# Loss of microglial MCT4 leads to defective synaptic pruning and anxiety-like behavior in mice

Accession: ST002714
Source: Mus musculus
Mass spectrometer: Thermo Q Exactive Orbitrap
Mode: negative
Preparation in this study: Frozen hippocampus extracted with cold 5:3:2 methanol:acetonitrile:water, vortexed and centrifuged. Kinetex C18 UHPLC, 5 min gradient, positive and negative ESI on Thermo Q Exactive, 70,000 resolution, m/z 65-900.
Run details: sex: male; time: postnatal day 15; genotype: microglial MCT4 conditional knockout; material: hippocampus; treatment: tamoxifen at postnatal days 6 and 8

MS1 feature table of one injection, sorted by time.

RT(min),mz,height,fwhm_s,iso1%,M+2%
4.63,196.943,3.5e3,7,-,-
4.64,199.133,4.3e3,23,-,-
4.64,137.023,4.2e3,9,-,-
4.64,313.931,3.4e3,9,-,-
4.64,162.018,3.0e3,8,-,-
4.64,150.001,2.9e3,8,-,-
4.65,116.923,7.2e3,8,-,-
4.65,171.066,3.3e3,4,-,-
4.67,95.983,2.9e3,9,-,-
4.68,168.041,3.0e3,6,-,-
4.70,161.889,3.6e3,6,-,-
4.70,137.054,3.2e3,6,-,-
4.70,136.014,4.7e3,6,-,-
4.71,98.023,9.4e4,7,-,-
4.71,183.076,3.7e3,17,-,-
4.71,118.031,3.4e3,6,-,-
4.71,142.989,2.7e3,3,-,-
4.72,162.888,4.7e3,8,-,-
4.72,270.942,2.8e3,3,-,-
4.73,192.077,3.5e3,7,-,-
4.73,154.050,3.0e3,6,-,-
4.74,129.018,3.0e3,4,-,-
4.76,115.002,3.8e3,2,-,-
4.76,142.024,3.1e3,15,-,-
4.77,116.932,6.3e3,28,-,-
4.77,177.902,3.4e3,5,-,-
4.77,212.988,3.2e3,9,-,-
4.77,205.072,3.0e3,3,-,-
4.78,96.959,7.7e4,17,-,-
4.78,161.889,4.0e3,6,-,-
4.78,194.056,3.8e3,12,-,-
4.78,200.910,3.3e3,20,-,-
4.78,170.081,3.1e3,9,-,-
4.78,85.998,2.9e3,8,-,-
4.79,115.002,4.0e3,4,-,-
4.79,254.906,3.3e3,12,-,-
4.79,143.020,3.0e3,4,-,-
4.79,233.154,2.8e3,8,-,-
4.80,130.956,3.0e3,3,-,-
4.80,125.071,2.9e3,7,-,-
4.81,95.979,9.8e4,11,-,-
4.81,136.039,4.3e3,31,-,-
4.81,149.034,3.4e3,18,-,-
4.81,198.953,3.4e3,8,-,-
4.81,241.217,3.3e3,7,-,-
4.81,168.910,3.2e3,9,-,-
4.81,153.021,3.0e3,9,-,-
4.81,192.077,3.0e3,6,-,-
4.81,129.018,2.8e3,4,-,-
4.82,103.013,9.7e4,38,-,-
4.82,85.003,5.2e4,38,-,-
4.82,129.065,4.5e3,25,-,-
4.82,75.018,3.2e3,3,-,-
4.82,154.011,3.0e3,6,-,-
4.82,163.888,2.8e3,7,-,-
4.83,149.060,3.4e3,17,-,-
4.83,130.058,3.2e3,26,-,-
4.85,95.979,9.7e4,3,-,-
4.85,91.029,8.1e4,6,-,-
4.85,115.002,6.0e3,6,-,-
4.85,130.013,3.3e3,9,-,-
4.85,137.023,3.2e3,4,-,-
4.87,76.010,2.8e3,9,-,-
4.88,159.101,2.8e3,4,-,-
4.89,162.030,3.0e3,6,-,-
4.89,108.027,2.8e3,7,-,-
4.90,277.874,3.4e3,4,-,-
4.90,129.017,2.9e3,8,-,-
4.90,256.957,2.8e3,7,-,-
4.95,92.973,3.3e3,14,-,-
